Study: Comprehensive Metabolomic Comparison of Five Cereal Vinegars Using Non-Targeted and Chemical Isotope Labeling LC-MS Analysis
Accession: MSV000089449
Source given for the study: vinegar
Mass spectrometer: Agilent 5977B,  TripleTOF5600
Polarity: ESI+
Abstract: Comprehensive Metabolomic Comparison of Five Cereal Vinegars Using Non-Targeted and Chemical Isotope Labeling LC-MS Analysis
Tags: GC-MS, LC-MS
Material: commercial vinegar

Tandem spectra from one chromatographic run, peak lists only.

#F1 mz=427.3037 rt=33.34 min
[315.120,100] | [149.137,34]

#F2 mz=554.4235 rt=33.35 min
[255.231,100] | [537.401,35] | [256.245,10]

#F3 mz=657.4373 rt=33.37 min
[640.402,100] | [640.430,56] | [196.135,52] | [214.147,27] |
[527.330,25] | [186.147,13] | [314.189,12] | [427.291,8] |
[314.206,7] | [86.099,4] | [655.319,4] | [527.350,4] |
[214.131,3]

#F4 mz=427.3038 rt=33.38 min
[301.141,100] | [167.101,99] | [139.112,60] | [189.022,35] |
[312.160,23]

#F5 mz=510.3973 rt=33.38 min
[255.229,100] | [510.390,26] | [283.177,3]

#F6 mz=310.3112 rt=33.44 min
[310.309,100] | [69.071,46] | [167.141,33] | [57.078,14] |
[192.878,9] | [57.073,5]

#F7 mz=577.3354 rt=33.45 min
[532.280,100] | [119.084,28] | [531.257,22] | [414.299,13] |
[412.199,13] | [120.092,9] | [317.136,8] | [119.092,7] |
[428.292,7] | [425.321,7] | [405.216,3] | [235.141,2]

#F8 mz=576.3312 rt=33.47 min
[119.089,100] | [531.271,100] | [263.126,50] | [413.300,31] |
[133.065,29] | [397.207,18] | [531.242,16] | [411.181,13] |
[397.191,13] | [173.099,12] | [157.099,11] | [133.055,10] |
[277.215,7] | [91.052,4] | [307.128,4] | [261.117,4] |
[129.056,3]

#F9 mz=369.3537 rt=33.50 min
[324.320,100] | [369.357,29] | [109.101,26] | [67.060,21] |
[71.084,13] | [105.072,10] | [101.057,10]

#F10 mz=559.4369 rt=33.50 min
[559.443,100] | [256.258,13] | [257.261,9] | [88.078,1]

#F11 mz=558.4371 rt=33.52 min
[558.432,100] | [256.256,23] | [256.268,6]

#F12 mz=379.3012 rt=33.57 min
[379.298,100] | [333.302,40] | [333.286,26] | [279.086,18] |
[201.041,14] | [204.954,6] | [279.097,4]

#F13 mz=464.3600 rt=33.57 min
[171.141,100]

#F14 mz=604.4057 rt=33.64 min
[441.328,100] | [441.313,43] | [359.172,36] | [413.277,27] |
[213.114,20] | [185.081,18] | [359.189,15] | [111.050,13] |
[441.290,11] | [413.303,11] | [341.147,10] | [111.090,3]

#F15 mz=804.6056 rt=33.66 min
[804.613,100] | [591.347,12] | [591.380,11] | [133.090,11] |
[177.110,8] | [89.063,5] | [787.595,5] | [672.717,2] |
[87.040,1] | [327.164,1] | [301.148,1]

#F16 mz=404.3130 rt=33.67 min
[404.314,100] | [358.307,69] | [297.083,17] | [130.018,16] |
[386.074,14] | [386.091,14] | [241.091,13] | [149.026,12] |
[174.013,11] | [363.100,11] | [152.059,5] | [314.099,5] |
[139.005,5] | [129.016,5] | [295.044,2]

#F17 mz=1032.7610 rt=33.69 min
[1032.754,100] | [453.174,45] | [539.223,4] | [367.139,3] |
[281.109,3]

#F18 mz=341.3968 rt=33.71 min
[341.400,100] | [152.059,13] | [251.053,7] | [247.048,4] |
[165.069,4] | [265.064,3] | [60.085,3] | [57.071,3] |
[77.042,3] | [215.025,3] | [91.052,3] | [181.066,3] |
[65.043,2] | [229.032,1] | [227.076,1] | [182.069,1]

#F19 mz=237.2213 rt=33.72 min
[131.084,100] | [69.077,98] | [207.115,84] | [91.056,79] |
[105.072,75] | [135.114,69] | [222.077,65] | [209.117,63] |
[65.044,59] | [179.064,58] | [57.076,55] | [77.037,51] |
[221.064,43] | [146.076,35] | [136.110,34] | [95.088,28] |
[55.058,22] | [192.070,20] | [165.896,19]

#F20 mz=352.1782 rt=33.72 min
[199.025,100] | [282.160,86] | [82.991,37] | [212.076,33] |
[173.082,29] | [153.018,21] | [57.072,19] | [294.149,19] |
[279.098,19] | [112.993,18] | [71.089,9]

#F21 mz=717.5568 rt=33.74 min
[503.294,100] | [177.117,67] | [504.324,56] | [504.301,52] |
[89.060,47] | [559.314,23] | [424.713,20] | [700.520,13] |
[671.645,13] | [133.083,11] | [131.072,11] | [67.057,8]

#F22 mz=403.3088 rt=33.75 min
[129.020,100] | [385.087,92] | [313.087,67] | [185.085,59] |
[139.000,34] | [295.087,28] | [157.012,27] | [368.053,21] |
[295.065,12] | [111.013,11] | [171.153,9] | [157.021,9] |
[267.082,6] | [57.070,5] | [139.013,4] | [92.055,3]

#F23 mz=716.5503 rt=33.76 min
[716.542,100] | [503.307,43] | [89.061,11] | [133.084,9] |
[177.119,7]

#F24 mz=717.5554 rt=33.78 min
[177.111,100] | [504.327,85] | [503.303,83] | [133.082,64] |
[416.259,57] | [134.090,32] | [89.060,18]

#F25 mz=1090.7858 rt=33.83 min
[1090.794,100] | [367.133,26] | [711.279,23] | [1013.378,16] |
[926.816,15] | [831.732,14] | [815.322,14] | [281.095,12] |
[539.203,9] | [453.163,8] | [798.298,7] | [454.168,5] |
[283.101,4] | [195.068,2]

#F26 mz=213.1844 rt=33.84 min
[196.088,100] | [197.094,55] | [211.100,42] | [195.088,16] |
[169.081,13] | [179.061,11] | [152.055,10] | [169.068,9] |
[167.061,9] | [194.069,6] | [168.068,5] | [210.092,4] |
[184.088,4] | [181.079,4] | [91.055,4] | [153.044,4] |
[115.053,3] | [140.050,3] | [198.082,3]

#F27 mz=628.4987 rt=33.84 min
[415.249,100] | [628.494,82] | [133.085,19] | [89.060,17] |
[177.116,14] | [373.108,8] | [265.164,7] | [415.275,6] |
[177.100,4] | [371.229,4] | [221.137,3] | [175.092,3] |
[516.258,2]

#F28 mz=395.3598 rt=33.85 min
[395.356,100] | [313.167,92] | [156.984,41] | [98.978,38] |
[377.301,36] | [170.992,6] | [133.105,5]

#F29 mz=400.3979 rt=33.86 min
[320.314,100] | [355.121,88] | [341.087,38] | [269.937,17] |
[69.071,13] | [129.053,6] | [88.076,5]

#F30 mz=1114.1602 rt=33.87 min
[1114.172,100] | [413.174,19] | [241.114,17] | [173.082,16] |
[155.065,15] | [259.119,11] | [327.150,9] | [69.033,6] |
[69.039,3]
